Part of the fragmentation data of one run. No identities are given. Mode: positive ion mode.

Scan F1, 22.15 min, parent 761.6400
184.0358=999 185.0703=280 186.0928=97 742.8135=26 743.7667=146

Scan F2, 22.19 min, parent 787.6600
184.0794=999 185.0535=238 186.1413=83 768.8268=38 769.7944=172

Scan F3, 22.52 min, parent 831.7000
184.1065=999 813.8161=90

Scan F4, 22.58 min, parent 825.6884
184.0687=999 185.0556=63 642.6722=26 765.7363=125 766.7024=224 795.5670=44 796.4774=82 807.8850=112

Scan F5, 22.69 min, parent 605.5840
264.3128=21 299.2886=502 300.2722=26 345.4242=24 346.3645=418 569.7493=36 570.6442=537 586.7469=31 588.5729=999

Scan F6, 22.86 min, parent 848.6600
125.0001=22 184.0737=999 283.2639=316 311.2951=328 665.6055=42 789.5972=37 848.6584=40

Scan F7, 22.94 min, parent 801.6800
184.0575=999 185.0561=127 186.0532=27 782.7890=128 783.7906=67

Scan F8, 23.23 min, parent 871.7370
185.1454=50 572.8856=95 587.2008=49 604.7355=71 633.2698=133 671.9182=52 688.0403=108 688.7601=563 689.6132=147 690.4774=51 717.9064=52 752.5329=149 753.6172=45 811.6401=225 812.6537=999 813.6174=445 835.8915=53 836.6458=51 840.0276=57 852.9476=143 853.7808=380 854.6446=71

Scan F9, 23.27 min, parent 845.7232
184.0335=394 460.4457=79 461.3340=78 561.4706=70 586.6189=129 606.6030=80 607.5498=359 656.8159=72 662.4910=379 676.1449=69 683.8532=217 715.2895=74 738.5941=67 785.7843=67 786.7151=257 787.6156=108 809.8066=320 816.4187=999 820.0173=69 827.3138=416 827.9235=768 828.7283=169

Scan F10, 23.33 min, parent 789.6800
184.0616=999 185.0654=185 186.0651=49 770.7590=130 771.7395=108

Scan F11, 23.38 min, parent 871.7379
150.1984=33 184.0737=999 185.0775=285 186.0781=193 193.2340=29 239.2370=32 257.2473=27 258.2342=36 342.3496=32 349.1599=31 539.7505=31 548.9202=35 582.8973=31 635.3906=130 657.8351=29 670.5229=42 688.5988=176 704.7449=29 764.0903=33

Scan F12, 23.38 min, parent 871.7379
184.0602=97 185.1512=45 599.5405=34 615.4268=33 635.5118=105 687.8349=57 688.6519=999 689.6550=66 741.5878=53 809.8621=41 811.7443=86 812.6893=801 813.7151=369 835.7695=232 836.8738=121 839.9353=52 841.9496=42 842.9521=53 844.4937=32 852.8173=94 853.8516=373 854.8032=93

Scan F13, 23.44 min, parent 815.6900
184.0515=999 185.0458=253 186.0817=91 796.8641=31 797.7446=271

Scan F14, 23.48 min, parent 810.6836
125.0001=32 146.9821=171 184.0737=999 185.0773=35 262.2535=45 264.2693=75 278.2854=40 283.2648=31 586.5850=21 626.5850=605 627.5894=749 750.5790=256 751.5811=342

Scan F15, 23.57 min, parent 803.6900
184.0436=999 185.0136=182 186.0045=43 784.7245=125 785.7224=116 803.6877=195

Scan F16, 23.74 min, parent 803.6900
184.1044=999 185.0450=160 186.1196=28 784.7473=179 785.7776=86

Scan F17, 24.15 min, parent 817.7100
184.0836=999 185.0670=272 186.0808=79 798.7479=70 799.8058=244

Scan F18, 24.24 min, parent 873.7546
519.1903=138 599.5673=348 600.5402=124 615.4484=220 633.4089=118 634.6183=174 635.4434=707 689.9192=279 690.6632=699 743.5559=101 813.5941=212 814.6045=205 815.7607=372 837.8633=831 838.8292=286 839.7493=146 843.5916=190 844.6437=143 853.9466=124 854.9256=374 855.7639=999 856.6639=784

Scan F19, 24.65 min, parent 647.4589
147.1173=10 189.1644=8 291.1153=7 347.1781=43 348.1815=6 385.2305=15 403.2415=13 441.2932=127 442.2963=25 591.3981=33 592.4028=10 647.4606=999

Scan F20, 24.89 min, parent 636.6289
300.2961=40 309.2310=21 576.3889=30 600.4875=20 618.6369=999 619.3925=85 627.9551=32

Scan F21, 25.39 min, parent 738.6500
263.2506=23 264.2713=22 438.4667=31 439.5046=441 440.4667=901 441.4353=730 464.5103=29 465.4634=27 466.4093=22 491.4628=30 492.4781=102 493.4860=124 519.5984=260 520.5414=805 521.4924=999 522.1379=34 548.5683=76 549.5529=116 577.5897=41 703.7311=60 720.6531=100 721.6972=167

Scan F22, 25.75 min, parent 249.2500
118.1409=258 132.1039=999 189.0719=25 203.0778=23 207.1852=22 221.1678=24 231.1781=140

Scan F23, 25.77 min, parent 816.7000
184.0662=33 517.5089=37 518.5638=92 519.5256=135 520.5526=133 521.5394=126 597.5716=22 598.6012=114 599.5920=184 601.6186=31 675.7945=30 781.8293=87 798.7576=75 799.8063=999 800.4693=29

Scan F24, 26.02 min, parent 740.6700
439.4335=141 440.4188=360 441.4145=254 465.4363=29 466.4330=98 467.4510=92 468.4971=32 469.4277=26 494.5081=53 495.4979=62 521.5246=72 522.5611=276 523.5135=329 550.5543=35 551.5352=65 578.5940=34 579.5846=62 704.7253=100 722.7856=999 723.7018=117

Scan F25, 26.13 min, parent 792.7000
491.4947=161 492.4945=423 493.4777=547 494.4912=594 495.4952=452 519.5219=47 520.5439=114 521.5630=113 545.5221=23 546.6124=64 547.5438=87 548.6357=46 549.5626=59 574.5829=122 575.5833=139 601.6326=95 602.6514=390 603.6270=631 732.7578=21 757.8568=124 774.8271=240 775.8060=999

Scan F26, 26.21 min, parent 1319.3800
595.4122=186 887.4767=145 918.1699=161 921.9659=183 988.7043=160 1045.9559=228 1085.4282=310 1091.2458=225 1094.3254=190 1129.8910=328 1159.2328=179 1187.0546=210 1220.2452=160 1256.7223=190 1259.2350=278 1261.6924=401 1267.2394=169 1274.0511=165 1275.2832=147 1283.3323=569 1284.1473=145 1301.3140=999

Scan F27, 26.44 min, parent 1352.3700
281.1154=267 282.1538=55 325.1095=144 326.2231=51 327.0112=96 341.0388=365 342.1049=121 343.0365=98 355.0943=852 356.0884=338 357.0809=271 359.0353=76 369.2087=51 415.1206=72 429.1164=999 430.1253=479 431.1279=405 503.2015=387 504.1711=209 505.2399=160 1334.2025=64 1335.4257=159

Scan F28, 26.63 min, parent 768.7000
467.4628=365 468.4872=982 469.5058=872 493.5142=163 494.5115=456 495.5005=515 496.4963=139 497.5869=130 521.5544=140 522.5690=493 523.5515=616 524.5022=63 525.6310=61 549.5704=103 550.5867=398 551.5822=559 577.6777=65 578.6321=243 579.6163=450 732.7757=87 750.8481=999 751.8129=372

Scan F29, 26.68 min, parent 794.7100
493.5062=135 494.5059=292 495.4890=565 496.4563=999 497.4435=474 519.4661=205 520.4570=519 521.4591=358 522.4454=103 523.4869=67 547.4753=114 548.5020=310 549.4881=233 550.4609=45 575.5352=142 576.5565=478 577.5030=357 604.5756=88 605.5640=78 759.7892=36 776.6611=131 777.7302=167

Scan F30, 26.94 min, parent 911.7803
97.1004=209 212.2032=178 291.2320=999 320.2013=208 429.1387=163 763.6145=178 823.9728=216

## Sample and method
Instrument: LTQ Velos ETD
Method: LC-MS/MS lipidomics positive mode
Run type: pooled QC
Title: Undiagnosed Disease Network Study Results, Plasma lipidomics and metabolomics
